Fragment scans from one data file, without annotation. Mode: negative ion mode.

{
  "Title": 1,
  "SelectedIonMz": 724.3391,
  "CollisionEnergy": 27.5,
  "mass_to_charge": [61.9883],
  "i": [1000]
}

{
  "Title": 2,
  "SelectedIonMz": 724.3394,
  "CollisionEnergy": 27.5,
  "mass_to_charge": [61.9883],
  "i": [1000]
}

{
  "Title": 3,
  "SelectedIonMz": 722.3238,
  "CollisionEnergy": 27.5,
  "mass_to_charge": [61.9883, 75.0087],
  "i": [1000, 10]
}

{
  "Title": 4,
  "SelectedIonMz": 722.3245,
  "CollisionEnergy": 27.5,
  "mass_to_charge": [59.0138, 61.9883],
  "i": [10, 1000]
}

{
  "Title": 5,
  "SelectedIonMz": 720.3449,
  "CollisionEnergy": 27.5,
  "mass_to_charge": [61.9883],
  "i": [1000]
}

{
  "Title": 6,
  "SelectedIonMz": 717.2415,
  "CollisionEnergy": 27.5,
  "mass_to_charge": [59.0138, 61.9883, 481.1076, 496.1379, 497.1440, 498.1526, 510.1556, 511.1598, 512.1716, 513.1810, 539.1899, 544.1588, 567.1863, 568.1906, 571.1827, 572.1895, 598.2060, 599.2150, 600.2184, 657.2192, 658.2234, 717.2417],
  "i": [1000, 329, 43, 151, 110, 41, 37, 92, 41, 43, 28, 62, 110, 44, 130, 30, 33, 379, 121, 195, 50, 872]
}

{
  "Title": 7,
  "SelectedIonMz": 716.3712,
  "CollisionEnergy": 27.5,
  "mass_to_charge": [61.9883],
  "i": [1000]
}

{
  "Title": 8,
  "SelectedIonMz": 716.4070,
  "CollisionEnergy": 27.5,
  "mass_to_charge": [61.9883],
  "i": [1000]
}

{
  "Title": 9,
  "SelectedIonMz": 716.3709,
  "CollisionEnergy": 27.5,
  "mass_to_charge": [59.0138, 61.9883],
  "i": [10, 1000]
}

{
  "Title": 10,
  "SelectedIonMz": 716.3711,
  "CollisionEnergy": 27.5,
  "mass_to_charge": [61.9883],
  "i": [1000]
}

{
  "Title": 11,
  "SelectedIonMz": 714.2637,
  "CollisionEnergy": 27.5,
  "mass_to_charge": [61.9883, 67.0702, 78.9592, 110.1057, 152.9960, 310.2262],
  "i": [1000, 10, 26, 10, 10, 10]
}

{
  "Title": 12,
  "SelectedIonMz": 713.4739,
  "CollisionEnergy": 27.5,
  "mass_to_charge": [225.1603, 677.4974, 678.4999, 713.4734],
  "i": [6, 36, 8, 1000]
}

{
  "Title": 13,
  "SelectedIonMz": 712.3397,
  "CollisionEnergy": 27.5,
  "mass_to_charge": [61.9883],
  "i": [1000]
}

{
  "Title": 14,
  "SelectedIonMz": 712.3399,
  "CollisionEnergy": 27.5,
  "mass_to_charge": [59.0139, 61.9883],
  "i": [12, 1000]
}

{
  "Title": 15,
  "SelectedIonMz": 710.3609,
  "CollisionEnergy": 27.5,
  "mass_to_charge": [59.0138, 61.9883],
  "i": [13, 1000]
}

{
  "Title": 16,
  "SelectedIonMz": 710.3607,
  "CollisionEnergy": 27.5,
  "mass_to_charge": [61.9883, 63.9926],
  "i": [1000, 10]
}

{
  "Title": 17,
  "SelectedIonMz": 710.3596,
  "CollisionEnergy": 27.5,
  "mass_to_charge": [61.9883, 69.1733],
  "i": [1000, 10]
}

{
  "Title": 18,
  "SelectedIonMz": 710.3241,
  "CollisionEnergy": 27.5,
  "mass_to_charge": [61.9883],
  "i": [1000]
}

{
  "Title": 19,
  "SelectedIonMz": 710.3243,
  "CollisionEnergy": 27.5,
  "mass_to_charge": [61.9883],
  "i": [1000]
}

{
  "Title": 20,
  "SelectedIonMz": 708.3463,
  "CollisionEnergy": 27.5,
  "mass_to_charge": [59.0138, 61.9883],
  "i": [11, 1000]
}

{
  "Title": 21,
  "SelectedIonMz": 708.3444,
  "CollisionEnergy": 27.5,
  "mass_to_charge": [61.9883],
  "i": [1000]
}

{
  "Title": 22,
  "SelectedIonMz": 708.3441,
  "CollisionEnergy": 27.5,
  "mass_to_charge": [61.9883],
  "i": [1000]
}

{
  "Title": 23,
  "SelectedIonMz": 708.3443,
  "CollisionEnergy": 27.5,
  "mass_to_charge": [61.9883],
  "i": [1000]
}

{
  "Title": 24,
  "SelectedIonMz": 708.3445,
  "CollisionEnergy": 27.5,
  "mass_to_charge": [61.9883],
  "i": [1000]
}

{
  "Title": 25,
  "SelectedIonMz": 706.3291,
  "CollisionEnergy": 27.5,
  "mass_to_charge": [61.9883],
  "i": [1000]
}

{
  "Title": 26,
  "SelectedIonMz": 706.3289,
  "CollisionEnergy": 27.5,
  "mass_to_charge": [61.9883],
  "i": [1000]
}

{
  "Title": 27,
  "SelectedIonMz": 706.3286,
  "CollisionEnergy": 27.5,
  "mass_to_charge": [61.9883],
  "i": [1000]
}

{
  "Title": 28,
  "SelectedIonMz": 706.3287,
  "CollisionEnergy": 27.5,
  "mass_to_charge": [61.9883, 98.2026],
  "i": [1000, 12]
}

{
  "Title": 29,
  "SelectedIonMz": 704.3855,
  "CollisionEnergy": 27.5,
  "mass_to_charge": [59.0137, 61.9883, 209.1190, 277.2177],
  "i": [15, 1000, 10, 29]
}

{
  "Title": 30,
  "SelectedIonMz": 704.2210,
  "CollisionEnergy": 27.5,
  "mass_to_charge": [59.0138, 61.9883, 558.1893, 644.2295],
  "i": [35, 1000, 15, 11]
}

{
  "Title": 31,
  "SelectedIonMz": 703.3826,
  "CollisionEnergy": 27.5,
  "mass_to_charge": [59.0139, 61.9882, 78.9591, 171.1026, 209.1176, 210.1212, 255.2330, 256.2374, 277.2173, 312.9279, 587.5552],
  "i": [224, 1000, 544, 430, 193, 222, 585, 219, 260, 129, 170]
}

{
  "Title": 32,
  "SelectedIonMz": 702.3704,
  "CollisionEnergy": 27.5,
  "mass_to_charge": [61.9883, 78.9591, 171.1031, 255.2340],
  "i": [1000, 15, 10, 14]
}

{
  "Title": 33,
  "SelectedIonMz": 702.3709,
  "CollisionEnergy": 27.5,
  "mass_to_charge": [61.9883, 171.1026, 172.1064],
  "i": [1000, 12, 10]
}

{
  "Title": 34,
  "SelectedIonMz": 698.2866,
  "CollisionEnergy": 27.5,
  "mass_to_charge": [59.0139, 61.9883, 78.9592, 80.9651],
  "i": [27, 1000, 13, 29]
}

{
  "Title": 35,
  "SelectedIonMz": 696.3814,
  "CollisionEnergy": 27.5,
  "mass_to_charge": [59.0138, 61.9883, 209.1183],
  "i": [11, 1000, 10]
}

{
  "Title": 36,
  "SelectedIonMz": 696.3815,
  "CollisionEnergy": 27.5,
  "mass_to_charge": [59.0138, 61.9883, 592.3788, 610.3874],
  "i": [18, 1000, 11, 10]
}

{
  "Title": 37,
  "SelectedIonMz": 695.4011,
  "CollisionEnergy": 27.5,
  "mass_to_charge": [59.0138, 61.9883, 71.0138, 80.0269, 81.0347, 83.0502, 89.0245, 101.0245, 113.0247, 161.0461, 163.1129, 165.1283, 191.1078, 209.1182, 210.1216, 227.1288, 235.0821, 249.1858, 250.1892, 253.0928],
  "i": [41, 14, 24, 11, 11, 42, 19, 19, 14, 10, 36, 19, 10, 1000, 61, 103, 12, 447, 42, 72]
}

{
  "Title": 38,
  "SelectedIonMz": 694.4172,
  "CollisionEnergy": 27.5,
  "mass_to_charge": [59.0138, 61.9883, 279.2318],
  "i": [12, 1000, 11]
}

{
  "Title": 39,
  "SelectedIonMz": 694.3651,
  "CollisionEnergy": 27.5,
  "mass_to_charge": [61.9883],
  "i": [1000]
}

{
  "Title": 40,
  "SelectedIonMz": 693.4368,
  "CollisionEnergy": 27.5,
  "mass_to_charge": [57.0344, 59.0138, 61.9883, 78.9591, 83.0501, 107.0502, 109.0658, 133.0658, 150.0688, 152.9957, 207.1027, 225.1124, 241.1600, 249.1860, 281.1910, 292.1827, 307.2069, 325.2173, 326.2194, 342.2193, 343.2277, 344.2299],
  "i": [29, 1000, 261, 45, 24, 26, 40, 15, 27, 25, 51, 35, 38, 39, 56, 25, 64, 444, 50, 95, 282, 30]
}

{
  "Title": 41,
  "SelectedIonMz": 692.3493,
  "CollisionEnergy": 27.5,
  "mass_to_charge": [61.9883, 98.2028],
  "i": [1000, 11]
}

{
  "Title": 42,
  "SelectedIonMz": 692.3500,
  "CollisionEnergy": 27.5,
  "mass_to_charge": [61.9883],
  "i": [1000]
}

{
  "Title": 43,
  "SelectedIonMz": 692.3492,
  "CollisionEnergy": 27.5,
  "mass_to_charge": [61.9883],
  "i": [1000]
}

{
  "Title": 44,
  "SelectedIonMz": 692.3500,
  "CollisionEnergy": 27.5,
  "mass_to_charge": [61.9883],
  "i": [1000]
}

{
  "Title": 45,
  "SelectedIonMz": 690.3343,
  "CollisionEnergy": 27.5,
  "mass_to_charge": [61.9883],
  "i": [1000]
}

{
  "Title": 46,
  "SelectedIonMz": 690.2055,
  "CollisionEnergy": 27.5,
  "mass_to_charge": [59.0138, 61.9883, 78.9591, 80.9651, 88.9881, 191.0559, 299.0453, 481.1511, 495.1679, 496.1675, 509.1825, 536.1708, 540.1648, 551.1940, 552.1982, 554.1909, 572.1507, 586.1723, 595.1871, 627.2097, 628.2124, 630.2126],
  "i": [37, 108, 16, 17, 21, 12, 18, 44, 89, 19, 13, 15, 21, 269, 61, 25, 15, 16, 36, 1000, 246, 61]
}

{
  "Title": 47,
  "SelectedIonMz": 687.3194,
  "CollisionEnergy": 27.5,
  "mass_to_charge": [61.9883, 421.2440],
  "i": [1000, 15]
}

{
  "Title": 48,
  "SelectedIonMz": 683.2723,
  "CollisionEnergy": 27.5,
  "mass_to_charge": [61.9883, 78.9590, 106.0663, 119.0501, 121.0296, 134.0609, 165.0192, 171.1021, 249.1833, 255.2324, 277.2177, 279.2332, 505.1876, 516.3541, 577.2086, 591.2216, 593.2413, 619.2236, 651.2459, 652.2512, 653.2631, 683.2724],
  "i": [127, 86, 170, 45, 188, 72, 198, 80, 47, 119, 178, 108, 146, 55, 76, 88, 73, 83, 976, 407, 96, 1000]
}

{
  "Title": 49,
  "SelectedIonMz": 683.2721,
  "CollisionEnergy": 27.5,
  "mass_to_charge": [61.9883, 197.0724, 225.0671, 225.1396, 226.0737, 227.0833, 255.2330, 277.2176, 477.1909, 490.1682, 491.1737, 504.1802, 505.1859, 506.1894, 545.1859, 591.2258, 592.2287, 593.2355, 651.2460, 652.2510, 653.2587, 683.2711],
  "i": [148, 49, 26, 29, 30, 22, 29, 50, 36, 32, 21, 97, 101, 36, 28, 45, 28, 22, 1000, 317, 36, 294]
}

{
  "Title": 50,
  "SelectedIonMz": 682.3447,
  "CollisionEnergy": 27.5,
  "mass_to_charge": [59.0138, 61.9883, 89.0244],
  "i": [63, 1000, 13]
}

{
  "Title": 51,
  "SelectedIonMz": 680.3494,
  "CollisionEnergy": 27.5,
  "mass_to_charge": [61.9883],
  "i": [1000]
}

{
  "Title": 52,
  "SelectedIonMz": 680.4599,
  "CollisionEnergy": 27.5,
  "mass_to_charge": [59.0137, 61.9883],
  "i": [12, 1000]
}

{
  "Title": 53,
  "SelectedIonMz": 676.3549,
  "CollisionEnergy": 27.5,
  "mass_to_charge": [61.9883],
  "i": [1000]
}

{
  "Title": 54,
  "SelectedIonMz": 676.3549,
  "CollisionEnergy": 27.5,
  "mass_to_charge": [61.9883],
  "i": [1000]
}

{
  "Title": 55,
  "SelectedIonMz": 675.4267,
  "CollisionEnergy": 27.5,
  "mass_to_charge": [59.0138, 61.9885, 78.9591],
  "i": [1000, 14, 19]
}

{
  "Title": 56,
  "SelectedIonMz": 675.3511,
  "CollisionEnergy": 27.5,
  "mass_to_charge": [59.0138, 61.9884, 70.0817, 70.0857, 78.9590, 84.0809, 105.9022, 152.9958, 171.1024, 211.1341, 277.2174, 321.1886, 324.0522, 328.0024, 342.2659, 401.1859, 555.2787, 649.5118],
  "i": [684, 409, 188, 183, 1000, 74, 75, 443, 351, 146, 260, 95, 88, 78, 95, 89, 123, 91]
}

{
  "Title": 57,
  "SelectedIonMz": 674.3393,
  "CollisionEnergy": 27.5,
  "mass_to_charge": [61.9883],
  "i": [1000]
}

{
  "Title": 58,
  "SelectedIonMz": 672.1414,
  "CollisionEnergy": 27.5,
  "mass_to_charge": [61.9883, 107.0138, 112.0728, 151.0035, 169.9957, 227.0131, 227.0348, 228.0393, 229.0494, 241.0493, 255.0295, 256.0352, 257.0444, 284.0326, 285.0395, 286.0432, 609.1461, 610.1486],
  "i": [1000, 20, 12, 48, 13, 21, 274, 27, 31, 16, 523, 57, 27, 739, 312, 30, 971, 149]
}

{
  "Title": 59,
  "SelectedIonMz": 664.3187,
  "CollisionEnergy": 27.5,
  "mass_to_charge": [61.9883, 365.2705, 579.2734, 628.2115],
  "i": [1000, 12, 15, 19]
}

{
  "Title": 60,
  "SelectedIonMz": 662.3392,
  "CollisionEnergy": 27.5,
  "mass_to_charge": [61.9883],
  "i": [1000]
}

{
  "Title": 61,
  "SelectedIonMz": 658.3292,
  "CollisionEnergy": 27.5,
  "mass_to_charge": [59.0137, 61.9883, 197.1181],
  "i": [12, 1000, 14]
}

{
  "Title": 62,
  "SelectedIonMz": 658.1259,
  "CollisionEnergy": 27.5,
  "mass_to_charge": [59.0137, 60.9930, 61.9883, 71.0138, 88.9881, 89.0242, 96.9600, 151.0036, 178.9984, 191.0554, 225.1136, 227.0351, 243.0288, 254.0219, 255.0296, 271.0247, 272.0291, 299.0193, 300.0272, 301.0328, 595.1298, 596.1321],
  "i": [34, 15, 91, 20, 15, 19, 22, 45, 26, 46, 18, 17, 75, 20, 197, 450, 50, 22, 1000, 168, 830, 115]
}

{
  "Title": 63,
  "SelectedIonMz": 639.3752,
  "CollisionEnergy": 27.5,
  "mass_to_charge": [59.0138, 71.0138, 89.0244, 101.0246, 125.0976, 127.1129, 171.1027, 172.1061, 249.1858, 250.1890, 253.0929, 407.1919],
  "i": [27, 14, 15, 13, 10, 20, 1000, 38, 419, 30, 43, 10]
}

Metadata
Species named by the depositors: Lycium chinense
Acquired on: Q Exactive
Project: Reference metabolome of Lycium chinense, several tissues, redundant spectra removed
